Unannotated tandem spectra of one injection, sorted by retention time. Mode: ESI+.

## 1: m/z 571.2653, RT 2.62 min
mz_array = [167.070, 181.049, 182.051, 199.057, 211.094, 223.073, 235.097, 261.101, 275.088, 301.096, 319.117, 325.092, 337.107, 343.105, 344.102, 365.137, 535.170, 569.202]
intensity_array = [8, 100, 16, 10, 8, 7, 8, 7, 7, 7, 7, 10, 18, 38, 13, 11, 7, 9]

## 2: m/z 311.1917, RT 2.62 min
mz_array = [109.065, 145.108, 149.057, 155.084, 181.061, 193.143, 216.084, 224.134, 237.098, 249.153, 269.120, 277.126, 281.076, 292.156, 293.048, 294.130, 295.137, 309.129]
intensity_array = [28, 27, 27, 33, 33, 62, 33, 29, 40, 32, 28, 58, 29, 33, 27, 49, 32, 100]

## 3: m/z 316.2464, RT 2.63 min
mz_array = [99.045, 105.033, 106.037, 107.052, 149.059, 150.064, 151.069, 152.039, 155.104, 171.067, 173.121, 194.117, 205.118, 215.036, 218.088, 227.027, 257.139, 258.143]
intensity_array = [3, 15, 4, 4, 100, 19, 4, 4, 5, 4, 5, 4, 4, 3, 3, 4, 5, 4]

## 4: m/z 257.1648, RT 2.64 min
mz_array = [95.087, 99.045, 115.975, 125.060, 129.063, 130.048, 143.122, 147.045, 147.076, 149.026, 167.107, 184.154, 194.019, 197.058, 202.094, 205.090, 240.117, 255.114]
intensity_array = [43, 43, 43, 41, 64, 100, 40, 40, 55, 57, 41, 59, 47, 43, 48, 40, 62, 81]

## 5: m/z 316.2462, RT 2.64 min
mz_array = [105.034, 109.102, 130.049, 147.077, 149.060, 150.062, 155.109, 159.092, 162.071, 173.116, 205.093, 229.105, 232.163, 257.140, 281.147, 283.146, 297.182, 301.155]
intensity_array = [56, 15, 12, 9, 100, 15, 11, 9, 6, 9, 7, 6, 6, 11, 7, 6, 17, 8]

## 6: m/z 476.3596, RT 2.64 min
mz_array = [131.074, 133.084, 177.112, 178.112, 199.075, 221.138, 237.031, 265.163, 267.161, 279.129, 283.171, 327.201, 341.114, 391.114, 415.255, 459.279, 460.283, 461.289]
intensity_array = [7, 28, 12, 6, 5, 7, 5, 13, 5, 5, 5, 6, 5, 6, 5, 100, 24, 7]

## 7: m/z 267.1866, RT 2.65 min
mz_array = [115.052, 116.062, 128.061, 129.068, 144.055, 145.064, 159.079, 173.059, 187.074, 189.091, 204.078, 205.082, 207.096, 221.116, 231.100, 249.112, 250.115, 265.141]
intensity_array = [4, 5, 4, 5, 4, 4, 6, 6, 6, 3, 4, 3, 4, 4, 5, 100, 15, 12]

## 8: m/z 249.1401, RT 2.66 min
mz_array = [115.054, 116.063, 117.071, 127.053, 128.060, 129.068, 141.070, 144.057, 157.063, 158.069, 159.080, 187.076, 189.053, 189.094, 204.078, 219.102, 221.116, 231.098]
intensity_array = [80, 27, 33, 21, 100, 42, 35, 29, 34, 22, 37, 79, 19, 43, 42, 22, 27, 29]

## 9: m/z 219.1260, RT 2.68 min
mz_array = [115.053, 128.061, 129.068, 131.048, 131.085, 141.071, 144.058, 155.063, 158.072, 159.082, 169.068, 173.060, 174.066, 186.070, 189.090, 190.094, 201.090, 217.107]
intensity_array = [18, 57, 31, 27, 22, 27, 12, 18, 16, 15, 24, 14, 44, 13, 100, 38, 54, 33]

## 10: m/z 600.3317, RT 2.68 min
mz_array = [129.068, 157.065, 158.067, 159.079, 187.070, 189.089, 203.066, 204.076, 216.075, 231.100, 234.086, 249.112, 250.115, 251.129, 267.122, 268.123, 365.131, 429.158]
intensity_array = [5, 5, 5, 10, 6, 6, 5, 5, 5, 5, 5, 100, 17, 9, 40, 12, 7, 5]

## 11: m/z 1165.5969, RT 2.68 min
mz_array = [172.093, 249.112, 250.115, 267.122, 268.129, 283.213, 355.106, 357.124, 421.186, 483.151, 484.148, 602.210, 627.335, 628.157, 635.188, 878.324, 887.761, 892.293]
intensity_array = [7, 100, 21, 66, 27, 8, 9, 7, 9, 8, 8, 7, 7, 8, 8, 8, 7, 11]

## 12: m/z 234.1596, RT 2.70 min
mz_array = [111.044, 115.052, 128.873, 129.051, 155.070, 157.068, 173.080, 174.084, 184.170, 189.094, 199.096, 201.086, 203.031, 209.078, 214.066, 217.107, 218.110, 223.089]
intensity_array = [5, 3, 4, 3, 13, 4, 27, 3, 3, 5, 8, 3, 3, 3, 3, 100, 12, 3]

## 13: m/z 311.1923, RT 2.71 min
mz_array = [123.057, 139.114, 149.058, 151.045, 157.071, 167.104, 170.064, 184.134, 184.154, 186.128, 229.068, 258.128, 276.220, 293.189, 294.130, 295.127, 299.074, 309.162]
intensity_array = [36, 31, 39, 50, 34, 100, 34, 48, 44, 45, 31, 35, 32, 34, 90, 57, 34, 46]

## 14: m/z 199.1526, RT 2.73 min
mz_array = [111.081, 115.005, 115.988, 120.939, 123.115, 131.044, 133.050, 142.018, 142.132, 147.042, 152.079, 154.100, 159.038, 164.066, 170.988, 177.036, 179.066, 184.151]
intensity_array = [92, 100, 69, 67, 77, 72, 69, 62, 64, 69, 64, 67, 77, 72, 64, 64, 64, 64]

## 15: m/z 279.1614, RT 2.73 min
mz_array = [100.988, 106.042, 111.084, 131.046, 138.031, 142.139, 151.047, 151.116, 162.020, 169.058, 169.098, 170.054, 197.050, 203.104, 245.114, 258.972, 262.103, 277.124]
intensity_array = [9, 10, 9, 9, 9, 9, 31, 10, 9, 100, 9, 10, 9, 9, 12, 10, 20, 11]

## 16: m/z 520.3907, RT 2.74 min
mz_array = [89.063, 133.084, 149.058, 177.112, 189.094, 221.138, 235.129, 265.103, 279.131, 281.143, 283.167, 328.251, 337.103, 415.254, 453.188, 503.306, 504.310, 505.323]
intensity_array = [6, 15, 6, 12, 6, 10, 6, 11, 30, 7, 6, 8, 11, 7, 6, 100, 42, 6]

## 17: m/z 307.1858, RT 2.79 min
mz_array = [128.050, 128.077, 137.003, 144.012, 152.984, 163.018, 165.023, 169.060, 184.151, 215.033, 223.039, 228.128, 246.164, 250.154, 256.849, 267.072, 271.152, 305.220]
intensity_array = [71, 52, 60, 100, 60, 52, 55, 55, 71, 60, 55, 57, 95, 60, 64, 64, 57, 81]

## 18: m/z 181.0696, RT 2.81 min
mz_array = [95.012, 97.066, 105.070, 108.020, 110.036, 123.010, 123.049, 123.069, 125.060, 137.021, 138.028, 142.025, 147.035, 153.054, 154.055, 171.065, 172.001, 179.108]
intensity_array = [38, 25, 11, 18, 24, 54, 12, 12, 23, 31, 19, 21, 12, 100, 16, 54, 13, 20]

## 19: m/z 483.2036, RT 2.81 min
mz_array = [97.026, 140.043, 151.040, 153.054, 171.063, 181.049, 182.051, 188.048, 199.057, 203.071, 207.074, 231.063, 241.071, 249.078, 283.076, 325.089, 343.102, 344.106]
intensity_array = [4, 6, 6, 8, 4, 100, 18, 4, 8, 4, 5, 15, 8, 4, 8, 14, 18, 4]

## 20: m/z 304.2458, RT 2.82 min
mz_array = [113.062, 116.013, 127.074, 128.073, 129.127, 144.012, 151.042, 161.015, 162.022, 181.047, 210.140, 249.105, 251.158, 279.074, 283.069, 289.166, 290.143, 302.195]
intensity_array = [10, 17, 8, 6, 9, 21, 9, 6, 100, 26, 7, 7, 7, 6, 6, 7, 19, 22]

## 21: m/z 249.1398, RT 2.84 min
mz_array = [115.053, 116.064, 128.061, 129.071, 141.067, 161.097, 169.065, 173.061, 187.075, 189.089, 204.074, 205.121, 215.067, 221.118, 231.101, 233.078, 234.080, 247.132]
intensity_array = [53, 89, 57, 49, 80, 47, 59, 78, 69, 64, 64, 53, 51, 47, 85, 100, 50, 53]

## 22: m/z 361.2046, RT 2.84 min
mz_array = [105.033, 145.072, 163.075, 164.079, 167.069, 181.085, 189.089, 190.096, 207.100, 208.050, 210.065, 223.076, 225.089, 239.102, 267.064, 285.114, 315.127, 317.140]
intensity_array = [46, 9, 100, 14, 21, 15, 35, 9, 10, 9, 9, 12, 12, 9, 9, 34, 12, 11]

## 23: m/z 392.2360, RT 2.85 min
mz_array = [123.049, 152.996, 159.118, 160.064, 172.063, 173.068, 177.034, 189.067, 219.098, 234.082, 237.058, 242.140, 260.151, 261.153, 291.097, 302.755, 305.094, 381.121]
intensity_array = [8, 6, 6, 17, 10, 9, 6, 13, 6, 6, 6, 8, 100, 12, 6, 6, 9, 6]

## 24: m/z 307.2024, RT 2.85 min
mz_array = [84.016, 111.118, 113.056, 116.016, 144.012, 150.059, 162.022, 163.029, 179.050, 187.115, 233.191, 233.991, 246.105, 274.146, 289.142, 290.142, 291.144, 305.132]
intensity_array = [6, 7, 6, 17, 29, 6, 100, 20, 10, 12, 6, 8, 6, 6, 12, 18, 8, 8]

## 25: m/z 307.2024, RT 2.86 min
mz_array = [111.118, 116.016, 129.129, 144.010, 145.048, 162.022, 163.024, 164.019, 179.050, 181.047, 187.115, 283.067, 289.141, 290.141, 291.142, 292.140, 305.129]
intensity_array = [6, 5, 4, 15, 2, 100, 6, 7, 3, 9, 8, 2, 3, 30, 4, 2, 2]

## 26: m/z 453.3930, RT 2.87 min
mz_array = [107.057, 127.039, 129.058, 133.027, 155.071, 181.047, 182.151, 184.078, 188.982, 209.075, 209.159, 210.143, 215.098, 227.092, 298.164, 401.074, 435.267, 441.089]
intensity_array = [38, 97, 42, 47, 61, 59, 100, 63, 38, 61, 41, 53, 58, 98, 42, 39, 39, 52]

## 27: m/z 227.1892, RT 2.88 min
mz_array = [109.100, 119.085, 121.098, 123.080, 127.075, 127.113, 133.101, 135.078, 137.099, 149.131, 151.111, 152.112, 167.145, 169.122, 173.131, 191.142, 209.154, 210.154]
intensity_array = [81, 13, 12, 37, 27, 50, 21, 20, 14, 14, 88, 24, 23, 20, 27, 40, 100, 14]

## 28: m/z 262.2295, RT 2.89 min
mz_array = [100.990, 111.012, 127.111, 128.116, 129.021, 131.036, 145.018, 154.073, 163.025, 182.106, 183.104, 209.152, 210.151, 219.090, 227.164, 235.062, 237.101, 255.154]
intensity_array = [5, 4, 7, 3, 3, 3, 3, 3, 2, 100, 5, 11, 3, 4, 6, 5, 3, 3]

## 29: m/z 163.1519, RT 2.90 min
mz_array = [89.060, 101.096, 105.034, 106.035, 107.070, 108.074, 109.074, 145.124]
intensity_array = [5, 35, 8, 3, 100, 4, 2, 4]

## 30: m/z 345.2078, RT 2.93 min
mz_array = [105.033, 133.065, 137.060, 151.075, 163.075, 164.078, 185.115, 186.117, 295.131, 327.157]
intensity_array = [3, 4, 22, 2, 18, 3, 100, 5, 4, 2]

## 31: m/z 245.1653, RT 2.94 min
mz_array = [97.101, 107.083, 109.100, 125.095, 126.097, 143.107, 153.092, 171.101, 172.103, 183.100, 189.111, 190.115, 201.179, 208.136, 219.090, 227.128, 228.126, 238.105]
intensity_array = [21, 9, 10, 100, 13, 11, 17, 98, 14, 10, 96, 25, 8, 11, 11, 88, 15, 8]

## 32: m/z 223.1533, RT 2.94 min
mz_array = [107.085, 129.025, 145.063, 150.030, 151.068, 163.112, 163.135, 165.125, 175.037, 175.063, 178.054, 181.091, 198.098, 201.084, 207.136, 210.152, 214.120, 221.114]
intensity_array = [27, 27, 26, 27, 28, 27, 48, 26, 27, 47, 28, 28, 28, 28, 46, 37, 100, 27]

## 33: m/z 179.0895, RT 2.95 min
mz_array = [91.054, 105.069, 107.049, 107.070, 118.040, 119.048, 123.010, 126.045, 133.065, 135.044, 146.036, 147.043, 148.046, 161.059, 162.061, 163.133, 164.135, 169.062]
intensity_array = [7, 21, 22, 43, 14, 31, 12, 6, 29, 7, 15, 100, 9, 71, 7, 61, 17, 6]

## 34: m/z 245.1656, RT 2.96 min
mz_array = [97.101, 107.087, 125.095, 135.084, 143.105, 149.095, 153.091, 171.101, 172.104, 189.005, 189.113, 190.117, 206.028, 214.086, 219.087, 227.128, 228.134, 237.105]
intensity_array = [8, 17, 100, 9, 8, 8, 12, 61, 10, 7, 66, 14, 7, 9, 9, 46, 23, 9]

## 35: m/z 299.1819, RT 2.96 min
mz_array = [105.069, 107.086, 111.046, 119.084, 123.078, 129.054, 133.106, 135.080, 147.065, 148.067, 151.111, 155.109, 160.123, 165.078, 185.067, 193.126, 202.112, 227.027]
intensity_array = [23, 20, 24, 14, 9, 45, 15, 100, 31, 14, 9, 9, 8, 13, 9, 9, 9, 9]

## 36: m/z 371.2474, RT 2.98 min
mz_array = [105.069, 107.082, 115.055, 120.057, 133.101, 137.094, 149.060, 163.151, 185.111, 191.143, 192.144, 202.111, 209.152, 210.156, 235.059, 236.136, 237.136, 369.224]
intensity_array = [11, 9, 14, 10, 100, 39, 10, 11, 11, 86, 15, 11, 41, 10, 11, 11, 12, 38]

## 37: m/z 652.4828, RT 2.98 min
mz_array = [219.116, 226.120, 272.165, 309.169, 311.136, 337.104, 338.067, 338.108, 343.101, 353.185, 369.234, 444.205, 490.283, 492.169, 583.904, 635.384, 636.383, 639.630]
intensity_array = [15, 10, 9, 17, 9, 100, 10, 27, 10, 11, 9, 10, 9, 9, 11, 20, 12, 9]

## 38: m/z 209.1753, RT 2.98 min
mz_array = [103.056, 105.033, 106.040, 107.049, 119.050, 121.065, 133.029, 145.029, 147.043, 149.060, 163.082, 166.061, 167.033, 177.054, 178.057, 181.087, 191.071, 193.053]
intensity_array = [15, 23, 13, 14, 15, 22, 19, 15, 27, 26, 14, 20, 14, 100, 37, 14, 50, 13]

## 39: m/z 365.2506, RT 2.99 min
mz_array = [103.052, 107.084, 109.100, 130.050, 145.061, 148.048, 151.113, 162.022, 169.122, 177.033, 179.048, 218.126, 236.139, 243.098, 330.138, 347.163, 348.145, 363.178]
intensity_array = [21, 31, 35, 37, 46, 56, 31, 100, 30, 40, 77, 22, 98, 28, 77, 73, 37, 22]

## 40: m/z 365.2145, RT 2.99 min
mz_array = [109.100, 130.048, 133.100, 151.111, 162.022, 169.124, 179.048, 185.112, 185.151, 201.093, 236.140, 243.099, 244.140, 330.137, 331.140, 347.160, 348.151, 349.153]
intensity_array = [34, 36, 26, 74, 99, 25, 64, 19, 30, 23, 100, 22, 21, 47, 19, 54, 38, 18]

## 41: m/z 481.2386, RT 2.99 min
mz_array = [105.033, 137.059, 138.062, 151.043, 194.072, 195.080, 210.067, 227.072, 234.069, 265.086, 277.091, 285.111, 297.114, 315.124, 327.120, 401.133, 421.166, 433.167]
intensity_array = [7, 100, 8, 6, 10, 10, 7, 8, 7, 8, 7, 22, 24, 15, 9, 15, 27, 19]

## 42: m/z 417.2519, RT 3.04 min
mz_array = [111.026, 145.063, 156.057, 167.071, 190.066, 191.036, 205.085, 217.082, 227.060, 245.068, 263.082, 265.108, 303.101, 304.103, 305.098, 369.133, 383.151, 415.165]
intensity_array = [9, 7, 7, 10, 12, 7, 22, 11, 9, 9, 10, 8, 100, 12, 14, 9, 8, 36]

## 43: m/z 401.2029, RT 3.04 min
mz_array = [185.075, 208.082, 211.094, 212.095, 213.069, 217.085, 225.024, 229.093, 257.091, 310.084, 383.161, 384.162, 399.190]
intensity_array = [2, 2, 100, 15, 3, 4, 2, 3, 2, 2, 14, 3, 7]

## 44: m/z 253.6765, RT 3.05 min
mz_array = [97.112, 116.018, 144.012, 162.022, 163.021, 167.146, 186.133, 199.101, 201.803, 202.134, 209.047, 211.095, 212.097, 236.128, 245.136, 251.128, 251.160, 252.168]
intensity_array = [8, 12, 22, 100, 11, 13, 18, 10, 9, 48, 12, 9, 12, 10, 23, 32, 12, 14]

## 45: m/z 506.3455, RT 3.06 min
mz_array = [93.070, 119.044, 142.128, 184.154, 225.120, 232.130, 265.139, 267.152, 269.177, 286.135, 336.132, 337.102, 342.118, 344.095, 363.146, 365.130, 378.281, 416.241]
intensity_array = [23, 26, 23, 23, 24, 23, 100, 34, 23, 26, 27, 27, 23, 25, 23, 25, 23, 23]

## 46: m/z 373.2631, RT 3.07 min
mz_array = [95.085, 107.084, 109.101, 119.085, 121.100, 123.078, 133.100, 135.116, 137.096, 151.114, 165.163, 175.148, 176.149, 179.068, 193.158, 194.159, 211.170, 212.172]
intensity_array = [3, 5, 16, 9, 5, 4, 3, 20, 6, 3, 2, 11, 3, 3, 35, 6, 100, 14]

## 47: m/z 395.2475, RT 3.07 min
mz_array = [130.115, 150.989, 159.116, 179.074, 185.117, 189.001, 197.014, 233.077, 237.106, 263.163, 271.139, 273.163, 301.100, 359.258, 375.222, 378.897, 385.227, 393.182]
intensity_array = [33, 42, 33, 35, 100, 38, 35, 56, 39, 38, 35, 33, 35, 41, 42, 35, 35, 85]

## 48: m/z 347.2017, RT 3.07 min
mz_array = [99.023, 107.087, 109.101, 116.018, 123.119, 135.080, 151.111, 162.022, 169.122, 179.048, 180.050, 181.043, 185.115, 254.115, 303.818, 325.070, 330.134, 345.214]
intensity_array = [8, 11, 16, 15, 30, 8, 14, 78, 36, 100, 17, 15, 53, 9, 8, 10, 10, 8]

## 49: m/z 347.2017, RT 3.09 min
mz_array = [109.100, 116.020, 123.117, 133.099, 144.011, 151.114, 162.021, 163.025, 163.073, 164.016, 169.121, 170.125, 179.048, 180.052, 185.115, 186.117, 233.067, 329.145]
intensity_array = [15, 10, 19, 13, 10, 12, 49, 8, 10, 8, 25, 9, 100, 7, 39, 10, 9, 7]

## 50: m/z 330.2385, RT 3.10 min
mz_array = [105.032, 125.096, 149.059, 150.065, 151.072, 155.106, 159.075, 166.049, 176.080, 177.096, 239.073, 275.159, 277.171, 280.124, 285.116, 295.175, 310.119, 313.179]
intensity_array = [37, 15, 100, 14, 9, 40, 16, 9, 9, 9, 9, 11, 14, 10, 13, 20, 15, 15]

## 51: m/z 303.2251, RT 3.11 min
mz_array = [101.070, 107.083, 119.088, 129.066, 130.049, 130.073, 131.053, 139.112, 140.116, 147.075, 156.138, 174.146, 209.117, 222.150, 267.164, 268.154, 285.178, 286.182]
intensity_array = [15, 11, 10, 35, 96, 12, 11, 45, 11, 100, 24, 17, 18, 13, 38, 46, 66, 14]

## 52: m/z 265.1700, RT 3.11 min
mz_array = [99.042, 123.081, 140.982, 145.084, 147.081, 152.063, 155.109, 159.003, 187.011, 189.128, 209.114, 211.043, 217.086, 249.109, 249.146, 250.151, 255.052, 263.122]
intensity_array = [41, 61, 39, 39, 38, 46, 85, 41, 46, 62, 57, 44, 44, 39, 93, 39, 39, 100]

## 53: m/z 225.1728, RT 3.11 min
mz_array = [107.086, 109.063, 109.101, 121.065, 125.098, 135.077, 137.096, 145.100, 149.093, 173.131, 189.125, 191.143, 207.036, 207.138, 208.147, 209.153, 223.101, 223.132]
intensity_array = [10, 15, 13, 12, 15, 10, 16, 14, 10, 11, 11, 16, 10, 100, 19, 13, 11, 11]

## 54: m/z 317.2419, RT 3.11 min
mz_array = [105.034, 106.036, 107.049, 129.065, 130.050, 133.065, 135.116, 147.077, 149.059, 150.063, 153.127, 176.117, 187.111, 220.107, 281.188, 283.092, 299.195, 300.198]
intensity_array = [57, 23, 42, 24, 83, 17, 12, 54, 100, 39, 18, 13, 13, 14, 15, 15, 83, 24]

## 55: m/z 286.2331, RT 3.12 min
mz_array = [125.095, 143.108, 161.131, 162.018, 170.095, 178.087, 183.104, 205.127, 205.183, 224.131, 225.091, 227.127, 228.132, 238.062, 251.125, 256.836, 265.074, 269.138]
intensity_array = [12, 11, 11, 10, 10, 11, 14, 11, 12, 10, 17, 100, 21, 18, 15, 10, 14, 18]

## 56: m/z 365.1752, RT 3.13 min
mz_array = [130.928, 165.995, 195.046, 223.096, 229.117, 247.088, 247.145, 248.848, 260.087, 261.207, 265.139, 299.047, 301.119, 305.178, 323.116, 344.051, 363.179, 363.252]
intensity_array = [69, 69, 69, 75, 94, 81, 97, 81, 72, 91, 88, 94, 81, 97, 81, 78, 100, 75]

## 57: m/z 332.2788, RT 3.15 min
mz_array = [105.033, 125.056, 125.104, 127.074, 139.110, 141.016, 149.059, 150.061, 162.019, 224.172, 225.109, 242.121, 246.198, 249.812, 256.169, 277.190, 297.190, 314.155]
intensity_array = [24, 4, 5, 7, 5, 4, 100, 6, 5, 5, 5, 6, 5, 5, 4, 5, 4, 5]

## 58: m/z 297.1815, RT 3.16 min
mz_array = [105.070, 107.049, 108.050, 133.065, 134.069, 135.082, 155.109, 159.119, 170.088, 177.091, 191.106, 195.077, 202.110, 209.084, 211.136, 267.082, 282.186, 295.111]
intensity_array = [12, 52, 8, 100, 11, 14, 8, 5, 5, 17, 18, 5, 5, 5, 5, 6, 5, 7]

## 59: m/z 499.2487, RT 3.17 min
mz_array = [119.082, 133.084, 181.050, 199.056, 215.144, 229.057, 254.132, 291.182, 297.146, 337.105, 338.103, 343.107, 387.157, 423.186, 480.184, 493.577, 496.184, 496.698]
intensity_array = [21, 24, 31, 27, 21, 22, 23, 21, 32, 100, 30, 28, 21, 23, 23, 22, 57, 38]

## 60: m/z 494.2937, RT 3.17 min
mz_array = [107.049, 108.051, 133.063, 149.058, 151.039, 165.090, 177.092, 181.052, 191.107, 203.042, 283.154, 284.160, 297.149, 298.148, 299.151, 315.160, 316.161, 415.151]
intensity_array = [72, 10, 55, 21, 11, 15, 19, 8, 15, 6, 7, 8, 100, 15, 8, 85, 19, 6]

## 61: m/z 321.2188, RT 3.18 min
mz_array = [109.105, 116.017, 123.029, 130.047, 144.012, 162.021, 163.030, 164.017, 179.047, 201.132, 202.143, 221.149, 270.174, 285.176, 289.102, 304.156, 305.158, 319.154]
intensity_array = [4, 14, 4, 5, 17, 100, 8, 10, 4, 5, 5, 4, 4, 6, 4, 25, 9, 6]

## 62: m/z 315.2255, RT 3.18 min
mz_array = [105.032, 106.036, 107.049, 109.102, 133.064, 147.076, 149.059, 150.063, 151.041, 155.105, 169.123, 189.070, 191.105, 237.091, 238.099, 295.137, 296.133, 298.178]
intensity_array = [29, 4, 15, 5, 18, 6, 100, 12, 4, 5, 5, 5, 5, 9, 4, 5, 4, 6]

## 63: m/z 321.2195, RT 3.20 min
mz_array = [116.018, 143.146, 144.010, 145.012, 153.056, 162.021, 163.025, 164.019, 181.048, 182.054, 201.131, 245.151, 284.161, 301.073, 304.157, 305.159]
intensity_array = [5, 2, 6, 3, 3, 100, 12, 3, 9, 2, 3, 3, 3, 3, 17, 3]

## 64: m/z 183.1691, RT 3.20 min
mz_array = [108.017, 109.036, 109.063, 110.037, 113.963, 123.009, 125.060, 137.098, 140.048, 153.053, 154.062, 156.138, 157.001, 157.141, 166.031, 167.116, 171.061, 181.049]
intensity_array = [5, 5, 5, 6, 7, 6, 9, 5, 5, 25, 8, 100, 5, 10, 6, 7, 7, 72]

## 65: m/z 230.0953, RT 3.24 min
mz_array = [105.033, 106.036, 126.071, 145.075, 149.059, 150.062, 152.070, 160.990, 169.079, 179.002, 180.004, 193.123, 197.014, 204.814, 211.097, 212.099, 213.125, 215.021]
intensity_array = [32, 9, 2, 2, 100, 14, 3, 3, 2, 4, 3, 4, 4, 2, 64, 16, 2, 3]

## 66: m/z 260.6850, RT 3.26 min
mz_array = [111.082, 114.984, 136.076, 136.891, 147.120, 162.020, 171.077, 180.062, 185.072, 200.036, 207.071, 209.144, 225.143, 229.078, 240.104, 241.142, 252.142, 259.091]
intensity_array = [21, 22, 22, 22, 22, 100, 24, 23, 23, 28, 23, 43, 26, 23, 26, 45, 28, 23]

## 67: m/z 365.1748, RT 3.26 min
mz_array = [116.014, 124.996, 149.058, 164.077, 167.068, 192.090, 206.085, 219.089, 233.076, 243.093, 266.170, 282.082, 284.101, 291.193, 307.109, 309.168, 324.014, 363.173]
intensity_array = [52, 48, 71, 65, 73, 60, 52, 52, 50, 75, 52, 94, 54, 60, 62, 67, 50, 100]

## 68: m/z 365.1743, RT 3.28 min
mz_array = [124.047, 125.007, 133.032, 166.080, 195.102, 198.084, 199.112, 215.022, 218.117, 270.233, 309.168, 311.139, 321.114, 323.180, 327.117, 349.240, 363.176, 363.268]
intensity_array = [34, 30, 30, 32, 40, 31, 32, 32, 32, 34, 38, 31, 31, 38, 31, 31, 100, 32]

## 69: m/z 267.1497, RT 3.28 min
mz_array = [106.081, 111.086, 115.052, 117.068, 165.095, 167.070, 173.101, 181.119, 184.078, 190.842, 197.114, 207.094, 207.139, 215.031, 238.044, 245.046, 263.050, 265.135]
intensity_array = [35, 45, 37, 37, 37, 42, 37, 35, 44, 39, 42, 53, 40, 37, 42, 100, 40, 53]

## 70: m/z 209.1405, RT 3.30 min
mz_array = [99.042, 105.032, 106.071, 107.084, 109.066, 111.051, 121.068, 121.101, 123.113, 128.032, 143.087, 145.101, 149.060, 150.062, 153.088, 163.109, 191.106, 207.156]
intensity_array = [14, 47, 10, 15, 20, 9, 8, 8, 8, 9, 8, 17, 100, 11, 13, 26, 34, 8]

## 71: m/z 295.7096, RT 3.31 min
mz_array = [95.086, 116.019, 135.120, 144.096, 162.019, 179.074, 193.121, 206.796, 207.130, 207.158, 211.132, 244.166, 257.253, 277.143, 277.181, 279.160, 287.166, 294.167]
intensity_array = [17, 19, 12, 11, 54, 11, 13, 11, 11, 100, 33, 59, 11, 12, 11, 18, 64, 20]

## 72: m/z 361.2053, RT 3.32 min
mz_array = [105.034, 125.092, 131.049, 145.065, 149.099, 153.087, 163.075, 164.078, 165.074, 210.152, 284.181, 286.041, 307.191, 315.127, 317.148, 327.218, 352.653, 359.140]
intensity_array = [30, 7, 6, 8, 6, 6, 100, 22, 6, 7, 7, 7, 8, 7, 10, 9, 6, 14]

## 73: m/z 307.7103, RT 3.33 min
mz_array = [116.014, 147.117, 162.020, 162.109, 163.109, 179.049, 219.157, 251.125, 256.160, 257.193, 264.131, 291.159, 293.217, 299.168, 299.677, 300.173, 305.134, 306.208]
intensity_array = [43, 39, 66, 49, 40, 51, 100, 42, 100, 40, 37, 43, 41, 46, 77, 36, 67, 45]

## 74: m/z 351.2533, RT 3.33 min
mz_array = [107.067, 127.130, 145.106, 151.096, 195.111, 201.098, 204.092, 208.050, 231.164, 235.094, 244.141, 247.129, 262.092, 311.223, 320.117, 321.118, 331.164, 349.195]
intensity_array = [48, 54, 71, 100, 52, 52, 48, 50, 56, 48, 50, 62, 52, 58, 50, 52, 52, 96]

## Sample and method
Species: Homo sapiens
Instrument: maXis
Sample: material: skin swab
Data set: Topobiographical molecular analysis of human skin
